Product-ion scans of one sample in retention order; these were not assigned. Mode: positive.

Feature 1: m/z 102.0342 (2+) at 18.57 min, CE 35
56.9655   33
58.0660   6
60.9584   100
67.5106   9
74.0608   14
74.0971   7
79.0185   41
88.0237   32
97.0081   52
120.0239   12

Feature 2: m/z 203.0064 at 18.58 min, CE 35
100.0247   78
118.0352   39
128.9537   62
156.9745   22
161.0960   37
174.9852   36
179.9811   53
179.9907   100
197.9917   95
198.0016   53

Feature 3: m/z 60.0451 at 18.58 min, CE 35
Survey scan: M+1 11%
60.0452   100
60.0582   16
60.0645   51

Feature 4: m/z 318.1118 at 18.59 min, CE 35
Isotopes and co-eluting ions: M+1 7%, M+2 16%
230.0328   14
248.0437   41
254.0329   23
270.0644   14
272.0435   16
272.0797   21
290.0903   84
295.0960   66
313.1065   100
318.1117   14

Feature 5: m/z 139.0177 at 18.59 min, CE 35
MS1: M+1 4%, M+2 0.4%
56.9656   100
86.9225   8
97.9917   11
116.0022   16
134.0127   19

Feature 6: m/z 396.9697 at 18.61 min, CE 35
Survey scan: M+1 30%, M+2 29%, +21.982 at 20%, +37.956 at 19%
192.9896   25
210.9989   12
214.2307   32
214.2437   100
216.0052   16
234.0157   13
298.9135   11
301.9879   43
326.8868   22
370.8981   16

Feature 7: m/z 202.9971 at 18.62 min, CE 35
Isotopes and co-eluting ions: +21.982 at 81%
100.0247   76
118.0353   35
128.9534   73
156.9746   36
161.0959   44
174.9853   33
179.9812   60
179.9908   100
197.9917   99
198.0016   72

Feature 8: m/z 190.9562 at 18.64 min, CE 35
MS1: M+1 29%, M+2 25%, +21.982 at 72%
75.9340   5
75.9616   5
84.0814   7
85.0180   5
97.8617   5
130.0864   7
151.9016   5
155.8832   5
158.0475   6
190.9563   100

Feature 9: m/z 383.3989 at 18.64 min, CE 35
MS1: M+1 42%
126.8752   22
181.0816   23
266.9572   100
270.8849   25
271.0128   29
282.9343   39
290.9256   77
308.9351   45
325.2793   27

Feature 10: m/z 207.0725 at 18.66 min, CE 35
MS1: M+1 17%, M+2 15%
79.9923   22
95.8680   22
100.0246   37
118.0351   38
143.0301   100
198.9710   70

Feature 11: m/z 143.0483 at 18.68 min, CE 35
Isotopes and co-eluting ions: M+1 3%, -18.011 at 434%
95.0496   17
97.0080   15
100.0249   8
114.1153   13
118.0353   22
120.0237   100
120.0325   21
136.0455   16
137.9977   29
138.0341   14

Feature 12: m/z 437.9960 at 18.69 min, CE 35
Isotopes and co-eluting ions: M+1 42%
62.0707   12
116.1148   16
125.8625   13
131.8956   15
212.2168   16
239.1488   16
274.9593   100
326.8872   18
402.2065   15

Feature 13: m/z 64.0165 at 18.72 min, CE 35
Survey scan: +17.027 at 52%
51.3388   100
58.7841   90
61.7294   95

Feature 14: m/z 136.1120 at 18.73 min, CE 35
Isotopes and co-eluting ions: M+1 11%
121.0888   1
136.1120   100

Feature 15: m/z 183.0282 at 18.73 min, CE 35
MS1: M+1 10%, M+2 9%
118.9860   4
134.9988   3
135.9996   4
136.9964   80
153.0097   3
154.0103   5
155.0068   100
160.0123   30
178.0228   48
183.0287   3

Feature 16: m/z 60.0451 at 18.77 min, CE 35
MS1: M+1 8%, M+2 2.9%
60.0451   100
60.0581   15
60.0644   44

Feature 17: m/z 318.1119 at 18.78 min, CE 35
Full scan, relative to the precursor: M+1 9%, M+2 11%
215.8293   16
248.0437   48
254.0331   26
270.0644   18
272.0438   17
272.0805   15
288.0752   20
290.0904   84
295.0958   68
313.1064   100

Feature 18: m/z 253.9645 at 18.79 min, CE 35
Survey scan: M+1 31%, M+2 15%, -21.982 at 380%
100.0101   3
117.1081   3
202.8366   4
212.9382   94
230.9487   100
248.7490   3
248.9466   47
253.9645   12

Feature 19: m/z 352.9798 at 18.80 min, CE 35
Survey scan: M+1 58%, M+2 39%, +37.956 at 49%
175.1565   19
192.9892   100
204.1490   26
210.9999   75
216.0052   85
234.0160   59
239.0208   24
301.9947   20
308.8893   19
326.8856   44

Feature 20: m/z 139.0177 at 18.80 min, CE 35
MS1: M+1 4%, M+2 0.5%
56.9656   100
82.9749   12
90.9797   13
97.9917   21
104.9807   8
116.0020   28
134.0123   17

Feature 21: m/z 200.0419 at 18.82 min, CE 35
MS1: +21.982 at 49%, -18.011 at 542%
132.9660   28
135.9917   21
135.9996   61
150.9766   42
154.0102   72
159.0157   54
176.9512   24
176.9804   26
177.0262   100
194.9866   70

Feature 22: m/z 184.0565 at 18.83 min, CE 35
117.0511   41
118.0351   25
135.0615   27
136.9964   31
137.9975   87
155.0067   31
156.0077   100
161.0135   33
161.0408   51
179.0237   48

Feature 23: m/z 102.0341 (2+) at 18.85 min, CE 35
56.9656   31
60.9584   100
67.5105   16
74.0607   21
74.0969   11
76.5157   13
79.0185   45
88.0237   31
97.0081   59
120.0237   16

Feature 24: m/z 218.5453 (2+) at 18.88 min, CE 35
95.0496   37
141.0006   36
162.0284   10
172.9431   11
172.9521   10
190.9533   22
194.9872   23
212.9977   15
215.0225   100
301.9864   34

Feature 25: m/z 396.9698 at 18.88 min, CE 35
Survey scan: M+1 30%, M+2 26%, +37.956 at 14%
134.0592   40
192.9897   100
204.0861   39
211.0003   57
216.0047   61
226.9140   41
234.0160   58
251.0804   45
326.8875   76
370.8970   86

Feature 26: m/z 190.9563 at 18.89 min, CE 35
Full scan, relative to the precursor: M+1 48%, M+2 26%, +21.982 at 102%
52.0045   5
73.0050   4
84.0814   10
100.9859   5
116.0711   5
117.0742   7
130.0863   5
159.9898   4
182.9007   4
190.9563   100

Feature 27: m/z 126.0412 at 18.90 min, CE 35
76.0247   15
85.0515   28
101.0254   84
102.0222   87
103.0196   18
103.0257   94
119.0359   48
120.0328   100
121.0152   79
121.0361   50

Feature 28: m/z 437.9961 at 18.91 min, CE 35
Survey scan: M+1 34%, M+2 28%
73.9971   15
104.8562   14
117.9275   13
120.9077   16
160.2108   17
274.9596   100
334.1171   16
399.0053   17

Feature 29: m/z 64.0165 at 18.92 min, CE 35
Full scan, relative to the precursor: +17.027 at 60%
51.8090   85
59.5533   86
61.5864   100

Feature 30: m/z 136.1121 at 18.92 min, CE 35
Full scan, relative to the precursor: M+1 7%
121.0887   2
136.1121   100

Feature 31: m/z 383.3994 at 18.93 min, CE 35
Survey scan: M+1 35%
166.8186   26
226.9127   29
248.9484   28
266.9571   100
267.9592   30
282.9346   39
289.9264   32
290.9244   55
308.9358   49
379.4649   30

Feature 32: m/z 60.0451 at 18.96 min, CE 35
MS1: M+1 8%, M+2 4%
60.0452   100
60.0645   38

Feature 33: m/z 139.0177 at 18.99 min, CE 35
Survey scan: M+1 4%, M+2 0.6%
56.9656   100
57.0516   9
58.0483   10
93.1050   11
97.9917   30
116.0022   26
134.0125   13

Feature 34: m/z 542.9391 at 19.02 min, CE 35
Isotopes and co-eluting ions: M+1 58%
137.0726   47
210.9617   51
226.9555   70
250.9794   100
282.3432   50
291.9605   79
312.1619   49
313.0191   53
343.3071   48
418.9029   50

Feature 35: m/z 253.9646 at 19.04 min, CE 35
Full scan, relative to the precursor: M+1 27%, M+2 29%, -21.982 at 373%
176.0555   4
176.9702   3
204.1145   3
204.1891   3
212.9383   96
230.9489   100
248.9465   49
253.9648   13

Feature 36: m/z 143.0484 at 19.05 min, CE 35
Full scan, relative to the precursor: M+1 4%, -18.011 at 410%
60.9585   8
95.0497   19
97.0081   18
102.0224   14
114.1154   11
118.0354   11
120.0238   100
136.0456   18
137.9979   30
138.0343   13

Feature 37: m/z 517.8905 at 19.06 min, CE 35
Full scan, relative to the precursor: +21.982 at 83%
75.0189   30
169.8241   36
272.1126   39
287.2955   37
301.9912   100
310.9581   40

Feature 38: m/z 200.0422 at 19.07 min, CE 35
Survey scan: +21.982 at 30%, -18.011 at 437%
132.9660   23
134.0126   18
136.0000   55
150.9763   70
152.9739   21
154.0103   90
159.0156   56
176.9807   26
177.0263   100
194.9867   71

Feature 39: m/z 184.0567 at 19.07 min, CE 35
117.0511   41
118.0351   27
135.0616   39
136.9965   31
137.9975   100
155.0069   43
156.0078   91
161.0135   33
161.0408   49
179.0238   53

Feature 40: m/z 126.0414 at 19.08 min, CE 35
85.0514   25
101.0254   77
102.0223   99
103.0194   16
103.0256   70
119.0360   52
120.0147   14
120.0326   65
121.0151   100
121.0360   53

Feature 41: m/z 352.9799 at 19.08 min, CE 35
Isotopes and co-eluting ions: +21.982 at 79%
192.9897   100
211.0000   78
216.0049   81
220.0040   58
234.0158   40
239.0219   36
271.0895   17
301.9727   18
301.9905   34
326.8867   48

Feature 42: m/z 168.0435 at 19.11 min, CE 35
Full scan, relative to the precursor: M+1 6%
84.0119   6
102.0223   86
120.0327   65
121.9937   5
122.0119   35
140.0222   17
145.0278   100
163.0202   9
163.0383   36
168.0437   10

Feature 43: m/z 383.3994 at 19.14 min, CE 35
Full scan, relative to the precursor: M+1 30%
141.9085   33
142.1843   35
248.9468   62
266.9576   100
267.9583   62
282.9346   55
290.9242   89
308.9345   63
341.7591   36
363.9147   33

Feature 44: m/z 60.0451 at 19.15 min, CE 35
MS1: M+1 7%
60.0452   100
60.0645   31

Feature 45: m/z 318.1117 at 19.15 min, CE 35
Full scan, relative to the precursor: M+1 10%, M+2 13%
230.0325   13
248.0437   45
254.0332   20
270.0641   21
272.0440   16
272.0800   17
288.0750   14
290.0904   77
295.0959   69
313.1064   100

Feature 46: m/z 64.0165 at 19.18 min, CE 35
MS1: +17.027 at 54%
52.6834   93
54.6462   100
58.7302   85

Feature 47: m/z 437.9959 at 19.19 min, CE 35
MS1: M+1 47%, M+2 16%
53.0407   17
53.0751   17
213.2172   18
251.9806   25
274.9606   100
301.9923   31
322.9998   19
326.8866   19
368.7706   16
379.8206   18

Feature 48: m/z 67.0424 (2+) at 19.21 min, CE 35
52.5329   78
54.8435   74
62.4307   79
63.3322   72
67.0425   89
72.7040   77
72.7321   100
72.8747   73
84.7434   71
96.1227   77

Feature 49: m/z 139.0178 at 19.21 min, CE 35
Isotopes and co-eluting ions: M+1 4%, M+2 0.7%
56.9655   100
97.9917   14
116.0021   25
134.0126   22

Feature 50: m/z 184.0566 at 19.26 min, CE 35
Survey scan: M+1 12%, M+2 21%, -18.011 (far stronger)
117.0512   41
135.0615   27
136.0457   26
136.9963   34
137.9974   88
155.0067   42
156.0078   100
161.0134   37
161.0407   46
179.0239   47

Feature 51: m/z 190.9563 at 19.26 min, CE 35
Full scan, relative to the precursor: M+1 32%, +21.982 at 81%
74.0687   4
75.9926   4
97.8892   4
117.0746   5
139.0847   4
190.9563   100

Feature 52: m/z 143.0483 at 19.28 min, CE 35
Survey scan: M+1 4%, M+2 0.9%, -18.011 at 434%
60.9584   7
95.0496   13
97.0081   18
102.0222   15
118.0351   11
119.9874   11
120.0238   100
136.0456   14
137.9983   35
138.0342   16

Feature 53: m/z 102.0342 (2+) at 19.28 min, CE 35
56.9656   41
60.9584   100
67.5105   16
74.0608   18
74.0970   14
76.5158   8
79.0185   50
88.0237   37
97.0080   66
120.0236   12

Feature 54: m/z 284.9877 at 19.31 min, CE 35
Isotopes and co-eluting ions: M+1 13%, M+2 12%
57.0419   13
75.0611   16
75.9104   15
128.9534   23
150.9772   21
157.0994   14
173.9928   19
215.0183   78
215.0318   100

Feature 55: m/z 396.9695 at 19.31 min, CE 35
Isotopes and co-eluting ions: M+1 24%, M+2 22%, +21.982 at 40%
67.0436   35
112.1085   33
192.9895   100
211.0002   71
216.0051   67
234.0167   53
303.8422   36
326.8866   92
360.4435   34
370.8987   66

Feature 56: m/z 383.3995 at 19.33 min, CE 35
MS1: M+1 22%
189.1140   33
193.1328   36
248.9481   44
266.9573   88
267.9575   27
282.9351   31
290.9241   38
301.9864   100
307.9376   28
380.1140   30

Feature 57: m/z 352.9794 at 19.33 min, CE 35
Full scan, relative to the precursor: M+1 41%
135.0721   22
192.9893   100
210.9996   62
216.0052   58
234.0158   47
237.1107   19
239.0214   30
244.8257   19
248.8862   21
326.8858   57

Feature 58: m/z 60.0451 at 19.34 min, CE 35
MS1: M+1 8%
60.0452   100
60.0645   28

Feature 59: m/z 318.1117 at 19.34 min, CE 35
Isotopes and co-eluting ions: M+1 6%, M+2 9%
230.0336   11
248.0437   42
254.0330   26
270.0646   18
272.0801   15
288.0748   16
290.0905   67
295.0958   62
313.1064   100
318.1113   12

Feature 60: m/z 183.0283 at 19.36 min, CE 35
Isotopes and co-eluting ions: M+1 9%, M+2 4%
110.0715   3
118.9859   3
134.9987   3
135.9998   3
136.9963   77
154.0099   5
155.0068   100
160.0123   31
178.0228   48
183.0279   3

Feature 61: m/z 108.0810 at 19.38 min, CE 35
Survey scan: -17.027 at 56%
64.8978   2
78.0645   2
108.0811   100

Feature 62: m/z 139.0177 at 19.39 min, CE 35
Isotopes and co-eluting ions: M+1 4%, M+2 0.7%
56.9656   100
73.0881   7
80.0056   7
90.1253   7
97.0353   8
97.9918   13
105.9763   9
111.8838   7
116.0024   11
134.0126   12

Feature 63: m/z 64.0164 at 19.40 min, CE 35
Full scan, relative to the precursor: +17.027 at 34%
50.4636   100
61.6392   94

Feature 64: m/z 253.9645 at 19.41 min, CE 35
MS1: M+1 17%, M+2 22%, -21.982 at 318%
51.9612   3
62.0479   4
63.0311   3
69.9130   4
182.0078   3
212.9383   96
226.9117   3
230.9488   100
248.9468   41
253.9645   14

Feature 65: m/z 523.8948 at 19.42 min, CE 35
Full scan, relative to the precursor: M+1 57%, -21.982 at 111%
75.8986   35
75.9941   26
83.0089   27
158.8562   25
220.2248   55
220.2364   43
255.2040   25
272.9617   100
301.9919   35
500.9153   27

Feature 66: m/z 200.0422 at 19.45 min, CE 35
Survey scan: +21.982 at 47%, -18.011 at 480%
134.9988   20
135.9915   21
135.9996   77
150.9764   57
152.9738   24
154.0102   69
159.0155   61
176.9804   22
177.0263   100
194.9866   79

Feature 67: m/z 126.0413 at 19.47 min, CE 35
85.0514   27
101.0253   87
102.0222   100
103.0193   13
103.0255   60
119.0359   41
120.0325   66
121.0151   71
121.0316   14
121.0359   74

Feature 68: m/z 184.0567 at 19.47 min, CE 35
117.0511   37
118.0351   29
135.0616   38
136.9964   32
137.9974   98
155.0070   40
156.0078   100
161.0135   34
161.0407   65
179.0239   54

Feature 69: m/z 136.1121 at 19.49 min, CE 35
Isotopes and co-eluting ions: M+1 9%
121.0890   2
136.1121   100

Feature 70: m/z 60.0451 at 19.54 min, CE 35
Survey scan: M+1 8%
60.0451   100
60.0644   24

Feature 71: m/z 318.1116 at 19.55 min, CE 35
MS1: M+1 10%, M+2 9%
214.0365   24
248.0436   37
254.0330   20
270.0646   16
272.0435   15
272.0794   15
288.0746   16
290.0903   66
295.0956   62
313.1064   100

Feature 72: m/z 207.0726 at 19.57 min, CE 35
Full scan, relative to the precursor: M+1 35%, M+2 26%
90.9201   16
100.0247   18
111.0699   18
112.8473   18
117.0669   16
143.0303   100
161.0407   28
182.8766   15
185.9507   16
198.9707   32

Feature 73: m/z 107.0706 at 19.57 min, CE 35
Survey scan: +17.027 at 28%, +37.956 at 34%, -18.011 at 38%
75.9716   100
91.0548   97

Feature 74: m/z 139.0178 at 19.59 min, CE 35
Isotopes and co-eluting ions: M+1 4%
56.9656   100
83.0286   9
97.9919   14
116.0021   19
134.0126   25

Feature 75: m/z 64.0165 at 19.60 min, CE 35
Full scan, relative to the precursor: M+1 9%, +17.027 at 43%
54.3720   72
59.4557   100

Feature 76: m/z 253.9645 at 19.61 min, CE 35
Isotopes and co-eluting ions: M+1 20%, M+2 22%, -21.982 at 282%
82.9129   3
83.0791   3
138.1717   3
153.0712   3
212.9381   84
214.1203   37
214.1333   10
230.9488   100
248.9467   44
253.9645   12

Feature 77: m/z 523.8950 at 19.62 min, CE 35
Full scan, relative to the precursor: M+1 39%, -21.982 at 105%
86.8697   19
137.1502   22
145.0874   22
146.9395   23
203.1554   22
272.9617   100
301.9913   38

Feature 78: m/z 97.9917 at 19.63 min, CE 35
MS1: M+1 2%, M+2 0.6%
56.9655   100

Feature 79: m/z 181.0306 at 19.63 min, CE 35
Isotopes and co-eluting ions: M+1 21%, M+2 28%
116.9886   4
134.9989   86
153.0094   100
158.0149   32
176.0254   53
181.0310   2

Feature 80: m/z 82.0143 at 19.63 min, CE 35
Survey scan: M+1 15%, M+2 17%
56.9656   4
58.9987   3
62.0246   3
71.0298   100
77.0090   6
80.0350   24
82.0145   6

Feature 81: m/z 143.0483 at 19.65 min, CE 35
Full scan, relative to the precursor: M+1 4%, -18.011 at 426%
95.0495   10
97.0081   17
100.0248   11
102.0223   12
118.0352   16
119.9879   9
120.0238   100
136.0457   17
137.9980   23
138.0343   12

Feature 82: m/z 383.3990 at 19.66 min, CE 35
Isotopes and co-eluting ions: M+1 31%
216.1786   100
216.1920   53
266.9578   65
272.1053   24
282.9348   24
290.9244   34
301.9799   35
301.9965   24
308.9123   21
308.9356   35

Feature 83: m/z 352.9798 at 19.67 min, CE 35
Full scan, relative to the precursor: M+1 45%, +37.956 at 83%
54.0362   20
66.9349   20
192.9894   84
211.0002   100
216.0053   92
226.9313   25
234.0151   63
239.0217   26
326.8840   37
334.2753   23

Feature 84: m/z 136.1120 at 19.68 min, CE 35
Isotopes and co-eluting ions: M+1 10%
121.0886   2
136.1121   100

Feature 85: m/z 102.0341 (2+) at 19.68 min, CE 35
56.9656   38
60.9584   100
67.5106   15
74.0607   23
74.0970   10
79.0185   44
88.0237   27
90.5264   8
97.0081   78
120.0238   15

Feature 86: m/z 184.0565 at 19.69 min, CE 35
117.0511   52
135.0617   33
136.0455   35
136.9964   27
137.9974   90
155.0067   46
156.0077   100
161.0136   35
161.0407   57
179.0239   45

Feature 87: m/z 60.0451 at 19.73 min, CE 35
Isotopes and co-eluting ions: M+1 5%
60.0451   100
60.0645   19

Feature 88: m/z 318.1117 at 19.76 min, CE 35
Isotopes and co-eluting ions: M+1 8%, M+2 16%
230.0330   13
248.0436   47
254.0331   20
270.0648   19
272.0433   14
272.0800   14
288.0745   16
290.0903   81
295.0959   77
313.1064   100

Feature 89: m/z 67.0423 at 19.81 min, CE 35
56.6302   100

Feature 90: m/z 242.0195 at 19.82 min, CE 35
194.9870   20
195.9878   100
212.9976   16
213.9893   15
213.9989   87
218.7555   23
218.9666   54
219.0037   44
236.9674   9
237.0157   27

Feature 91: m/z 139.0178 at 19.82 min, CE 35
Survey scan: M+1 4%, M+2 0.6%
56.9656   100
64.0000   10
69.9816   13
97.9919   26
113.9724   10
116.0023   28
134.0128   32

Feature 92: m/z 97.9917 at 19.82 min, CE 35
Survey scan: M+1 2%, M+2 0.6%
56.9656   100

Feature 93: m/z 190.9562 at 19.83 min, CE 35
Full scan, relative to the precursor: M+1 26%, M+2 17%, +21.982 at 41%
81.8672   3
95.9901   3
117.0740   5
132.9414   4
190.9563   100

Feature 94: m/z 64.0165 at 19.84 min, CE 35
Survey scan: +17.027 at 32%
52.8687   89
59.2376   100
61.8161   98

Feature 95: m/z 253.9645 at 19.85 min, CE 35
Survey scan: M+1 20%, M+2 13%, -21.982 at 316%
66.9946   4
67.0459   3
87.0036   3
148.1383   3
212.9383   96
214.1194   11
214.1322   34
230.9486   100
248.9465   33
253.9643   8

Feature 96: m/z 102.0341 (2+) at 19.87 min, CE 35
56.9656   29
60.9584   100
67.5106   13
74.0609   16
74.0970   11
76.5158   9
79.0185   27
88.0237   36
97.0081   78
120.0238   14

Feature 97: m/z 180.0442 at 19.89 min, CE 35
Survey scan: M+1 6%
116.9885   5
134.9989   91
153.0095   100
158.0149   33
176.0255   51

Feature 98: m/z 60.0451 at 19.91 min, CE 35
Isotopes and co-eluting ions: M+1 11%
60.0451   100
60.0645   16

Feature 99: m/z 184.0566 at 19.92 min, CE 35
117.0510   34
118.0352   26
135.0614   28
136.9965   31
137.9974   90
155.0069   38
156.0078   100
161.0135   27
161.0407   45
179.0238   41

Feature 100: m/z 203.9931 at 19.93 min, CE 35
101.0255   6
110.9482   5
136.9499   6
154.9981   100
160.0042   6
173.0088   31
178.0140   59
180.9090   14
198.9194   11
198.9929   7

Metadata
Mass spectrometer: Q Exactive
Preparation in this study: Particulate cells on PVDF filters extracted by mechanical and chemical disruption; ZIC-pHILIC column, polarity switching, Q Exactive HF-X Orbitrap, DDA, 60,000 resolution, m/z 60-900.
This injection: latitude and longitude as deposited: 48.15 N, 123.01 W; treatment: 13C7,15N-labelled homarine; dose: 90 nM; setting: Puget Sound seawater, 8 m depth, summer; material: marine particulate matter on filter; method: HILIC positive mode DDA; time: 12 hours
Dataset: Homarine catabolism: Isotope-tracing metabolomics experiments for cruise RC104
